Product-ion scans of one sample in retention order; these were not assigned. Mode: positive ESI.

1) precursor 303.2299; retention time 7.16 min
97.066:4.2 107.086:6.6 125.000:4.8 163.148:5.8 191.181:6.6 193.108:5.4 207.138:4.4 214.064:5.4 227.187:5.4 254.220:5.0 303.228:100.0

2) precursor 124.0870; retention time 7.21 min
123.092:10.9 123.964:2.1 124.037:2.7 124.088:100.0

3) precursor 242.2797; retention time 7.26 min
97.096:90.9 135.116:100.0 161.136:86.4 198.948:100.0

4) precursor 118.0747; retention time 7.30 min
117.978:3.4 118.086:100.0 118.121:13.1

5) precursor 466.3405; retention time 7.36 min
80.949:17.0 109.101:10.5 128.960:19.7 142.021:8.7 144.080:11.9 147.119:9.2 155.007:8.7 157.012:8.7 159.089:8.7 160.058:8.7 180.014:11.0 183.206:11.9 188.075:11.5 194.190:13.8 205.082:10.1 246.880:8.3 284.140:12.4 284.897:7.8 292.305:18.3 293.293:8.7 294.315:100.0 295.307:33.9 311.316:11.0 312.330:22.9 313.332:14.7 327.283:10.5 343.144:10.1 349.182:9.2 351.220:12.4 394.983:8.7 433.221:11.0 448.321:30.3 463.181:10.1 464.294:16.1 464.318:21.6 464.371:9.2

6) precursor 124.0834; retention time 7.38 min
83.062:4.1 101.950:2.9 102.955:2.8 124.087:100.0

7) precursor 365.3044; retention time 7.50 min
119.089:3.9 157.015:3.9 157.080:5.5 164.956:3.5 179.973:3.9 187.002:3.3 195.048:3.9 241.035:3.7 253.067:5.1 276.208:5.3 319.303:4.3 335.236:3.9 336.091:4.9 363.152:8.0 363.289:22.3 365.301:100.0

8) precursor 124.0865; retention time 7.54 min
107.059:5.3 124.086:100.0

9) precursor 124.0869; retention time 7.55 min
123.094:10.1 124.042:4.3 124.088:100.0 124.573:2.3

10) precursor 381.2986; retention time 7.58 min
109.085:3.4 114.087:3.8 130.058:5.5 131.934:3.5 140.075:3.6 143.010:4.7 149.133:3.4 163.978:3.0 171.034:6.1 174.993:4.0 181.049:3.4 183.067:4.4 185.020:3.0 198.997:3.1 205.021:3.5 215.015:3.4 223.113:3.5 235.099:2.8 245.238:4.0 263.331:4.6 265.081:4.3 268.083:3.4 274.226:2.8 293.153:4.0 304.806:3.0 313.034:4.0 321.316:3.1 323.248:3.5 325.240:3.0 339.173:7.1 340.187:7.3 343.186:3.1 357.206:7.1 359.189:5.9 379.333:5.7 381.297:100.0

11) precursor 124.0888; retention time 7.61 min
123.054:2.1 123.073:3.4 123.091:19.5 124.056:2.5 124.087:100.0

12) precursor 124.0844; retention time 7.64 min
83.059:9.7 124.087:100.0

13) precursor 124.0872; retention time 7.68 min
83.062:2.9 124.088:100.0

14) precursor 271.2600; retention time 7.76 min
75.972:48.0 82.944:46.6 85.104:42.5 103.075:23.3 124.067:27.4 125.059:37.0 126.063:45.2 163.146:35.6 169.080:24.7 194.942:31.5 201.181:21.9 201.964:27.4 219.131:30.1 221.201:27.4 252.200:24.7 253.238:34.2 254.249:78.1 271.264:100.0

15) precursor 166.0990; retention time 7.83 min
80.948:11.5 120.082:6.7 124.086:87.9 125.070:5.4 125.091:14.5 126.042:6.1 150.061:5.7 166.097:100.0

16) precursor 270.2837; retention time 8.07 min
80.945:52.8 81.071:63.9 85.103:69.5 90.976:58.4 95.081:97.2 129.056:97.2 174.109:55.6 252.267:100.0 254.145:47.2 254.244:58.4

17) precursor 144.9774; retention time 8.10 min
84.961:6.1 85.040:9.6 121.966:100.0 123.968:8.3 131.961:12.6 144.979:18.9

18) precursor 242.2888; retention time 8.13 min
85.098:66.7 98.105:88.8 182.105:96.3 184.972:100.0 223.101:77.8

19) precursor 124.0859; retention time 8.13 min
83.063:2.4 116.973:2.8 122.084:1.2 124.087:100.0

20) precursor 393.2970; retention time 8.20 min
149.024:100.0 149.125:4.3 150.023:4.3 167.034:26.2 168.038:11.3 184.895:10.8 198.012:5.5 226.948:4.5 279.156:6.0 284.828:6.5 315.099:6.5 323.064:6.8 326.209:5.0 335.206:5.3 367.204:4.0 380.835:5.3 382.240:6.0 391.118:6.0 391.233:8.6 393.296:60.7

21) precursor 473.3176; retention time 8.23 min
107.968:8.4 171.018:4.4 173.036:5.7 249.068:41.4 250.061:11.9 303.158:5.1 305.129:53.7 305.198:4.8 313.276:5.5 342.736:4.0 360.873:4.8 361.079:4.0 361.149:7.3 361.193:100.0 362.198:32.4 363.155:6.4 413.255:4.0 417.210:7.1 417.255:25.6 418.266:17.0 436.482:6.6 471.322:9.7 471.362:10.6 473.313:57.1

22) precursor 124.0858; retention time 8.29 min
83.033:1.6 107.036:1.3 115.960:1.1 124.087:100.0

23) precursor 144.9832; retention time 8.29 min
85.040:11.3 98.944:5.6 104.043:8.7 121.966:100.0 131.965:10.0 144.982:29.8

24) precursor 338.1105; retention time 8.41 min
81.069:14.4 83.086:28.4 99.082:10.2 100.074:10.2 109.099:7.9 113.062:7.9 124.111:10.2 137.060:12.1 149.070:15.8 175.148:10.2 178.143:9.3 184.175:10.2 186.069:15.8 201.012:7.4 212.251:11.6 214.993:11.2 269.270:13.5 278.091:8.8 321.290:8.4 324.113:8.4 335.898:11.2 338.115:100.0

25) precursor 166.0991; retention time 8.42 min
83.054:11.5 84.043:6.2 105.037:8.5 123.042:7.5 124.040:7.9 124.088:100.0 125.071:20.7 125.089:22.3 126.075:7.5 148.089:7.9 149.068:8.9 166.098:93.5

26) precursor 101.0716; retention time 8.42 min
98.009:8.4 101.071:100.0

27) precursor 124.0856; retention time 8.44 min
83.060:0.9 84.044:1.3 107.062:1.9 124.087:100.0

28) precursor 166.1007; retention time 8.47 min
82.028:4.2 91.054:4.2 124.087:100.0 125.087:13.6 148.083:11.6 150.067:4.0 166.097:77.1

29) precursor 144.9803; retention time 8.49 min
121.966:100.0 122.961:4.7 123.964:5.3 131.964:21.0 135.974:4.4 144.982:29.8

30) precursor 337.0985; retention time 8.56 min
124.938:63.2 128.157:55.1 168.807:44.9 213.119:40.8 224.073:36.7 246.095:40.8 248.889:40.8 263.122:42.9 264.143:36.7 269.146:32.6 274.931:49.0 320.332:40.8 326.024:100.0 335.183:69.4

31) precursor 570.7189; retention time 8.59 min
99.120:5.0 100.085:4.8 117.095:8.7 119.086:4.6 164.006:9.1 164.921:5.4 176.137:6.6 190.896:5.9 208.135:5.4 233.176:7.3 247.246:5.0 267.176:5.7 273.181:5.9 286.859:6.2 295.872:5.4 300.289:9.6 341.245:6.8 342.774:5.0 344.776:5.4 380.256:5.0 382.763:9.8 400.709:5.0 408.895:5.7 505.348:5.0 516.946:5.0 563.373:6.6 568.518:10.2 568.570:22.0 568.704:4.8 570.714:100.0

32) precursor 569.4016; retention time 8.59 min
90.978:39.0 117.091:100.0 133.087:29.9 186.132:48.0 208.917:29.9 233.171:33.8 242.851:36.4 244.164:68.8 264.261:40.3 299.253:29.9 300.286:62.4 310.318:75.3 320.861:33.8 331.226:36.4 331.953:42.8 336.934:27.3 338.220:42.8 343.209:33.8 351.709:32.5 400.022:36.4 402.760:28.6 423.256:41.6 431.287:35.1 438.780:46.8 444.381:27.3 447.292:39.0 505.331:29.9 525.882:31.2 546.368:31.2 550.574:33.8 566.157:49.3 566.542:44.2 566.617:44.2

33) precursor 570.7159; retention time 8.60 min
88.078:2.7 151.152:2.9 168.036:4.3 175.139:4.3 184.890:3.5 187.145:2.9 201.978:3.1 228.799:3.2 233.180:2.7 247.839:2.9 248.170:4.2 292.188:3.6 300.287:7.5 312.319:2.9 331.234:3.0 347.186:2.8 358.817:2.9 422.733:3.0 459.693:2.7 554.524:3.6 555.348:2.6 568.568:6.8 570.718:100.0

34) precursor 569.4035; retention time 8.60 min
81.032:43.0 158.964:31.4 175.132:29.1 184.888:26.7 186.126:100.0 198.007:30.2 211.031:34.9 233.020:27.9 256.161:29.1 265.277:31.4 272.256:30.2 283.264:26.7 284.266:34.9 305.814:31.4 320.839:46.5 325.990:26.7 364.894:26.7 385.256:32.6 389.250:29.1 400.717:29.1 405.196:30.2 409.270:31.4 427.326:31.4 429.288:33.7 467.262:34.9 526.890:27.9 527.609:59.3 529.504:34.9 536.333:29.1 565.243:41.9 565.442:31.4 566.556:93.0

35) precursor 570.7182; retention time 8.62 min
117.092:5.6 146.110:2.3 154.989:2.2 157.109:2.0 159.054:3.2 168.044:2.3 186.133:2.3 215.147:4.0 228.799:2.6 233.173:4.9 245.185:3.2 247.828:1.9 267.182:2.9 301.007:2.7 303.827:2.1 383.270:2.5 408.288:2.4 475.927:2.0 510.467:3.2 532.353:2.0 566.419:2.5 567.838:2.0 568.569:4.2 570.718:100.0

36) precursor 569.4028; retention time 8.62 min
81.029:35.8 107.969:40.7 112.126:33.3 117.089:100.0 122.099:29.6 152.006:29.6 175.137:74.1 186.115:37.0 215.145:48.1 244.165:30.9 256.257:35.8 264.978:30.9 283.279:40.7 285.130:33.3 300.286:48.1 305.117:34.6 330.983:32.1 360.742:29.6 371.241:50.6 372.245:50.6 441.313:33.3 446.824:38.3 506.687:29.6 531.835:37.0 566.613:42.0 567.888:39.5

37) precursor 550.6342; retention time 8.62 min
81.070:1.9 83.073:2.5 99.080:2.6 108.087:2.1 115.079:2.1 117.097:4.1 137.106:2.0 146.108:2.0 158.962:1.7 166.127:1.7 175.128:2.8 175.157:1.9 184.885:1.7 229.135:3.0 233.179:1.5 270.184:1.7 282.278:1.9 283.273:1.6 285.264:1.6 296.256:3.5 297.267:2.2 298.343:17.2 299.307:1.6 299.350:2.2 342.154:2.0 385.087:1.6 394.216:2.7 477.919:1.6 506.804:1.6 529.284:1.7 531.495:1.7 547.377:3.0 547.498:1.9 548.479:2.5 548.992:2.2 550.629:100.0

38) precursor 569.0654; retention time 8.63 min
77.058:49.2 81.033:85.3 99.080:93.5 117.088:100.0 164.006:62.3 174.077:47.5 248.170:59.0 273.187:82.0 282.315:47.5 284.818:83.6 286.852:57.4 306.210:47.5 336.931:88.5 340.235:47.5 343.778:63.9 344.776:54.1 437.288:47.5 503.128:62.3 561.280:49.2 562.531:62.3 563.721:54.1 564.784:50.8 565.526:62.3 566.223:47.5

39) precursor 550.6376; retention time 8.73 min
87.041:2.4 109.103:2.0 117.090:2.2 133.100:1.2 157.123:1.7 167.068:1.5 175.135:1.5 216.100:1.4 216.924:1.3 239.125:1.4 249.931:1.9 282.292:3.1 284.092:1.4 285.812:1.6 297.266:3.0 298.347:10.8 299.343:2.7 301.356:1.6 345.251:1.3 363.253:1.5 378.867:1.4 383.138:1.3 386.330:1.1 412.959:1.2 414.307:1.3 441.143:2.0 498.849:2.2 530.836:1.1 532.473:1.4 534.510:1.1 535.486:1.6 546.072:1.7 547.381:1.9 547.811:1.2 548.296:1.7 550.631:100.0

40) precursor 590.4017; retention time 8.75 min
117.089:9.3 184.887:4.4 186.125:8.9 213.191:4.1 236.238:5.8 244.163:6.4 264.268:16.6 282.283:6.4 313.195:4.2 558.556:7.2 576.560:21.8 587.487:9.8 587.549:100.0 588.385:4.7 588.551:46.5 590.400:85.4

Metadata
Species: Homo sapiens
Mass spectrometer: impact
Preparation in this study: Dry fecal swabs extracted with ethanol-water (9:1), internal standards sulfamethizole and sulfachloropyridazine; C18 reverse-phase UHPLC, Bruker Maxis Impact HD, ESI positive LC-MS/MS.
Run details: method: C18 reverse phase, ESI positive, Maxis Impact HD; material: feces; clinical group: healthy; time: day 18; extract: ethanol-water (9:1)
Study: Malawi Legume Study
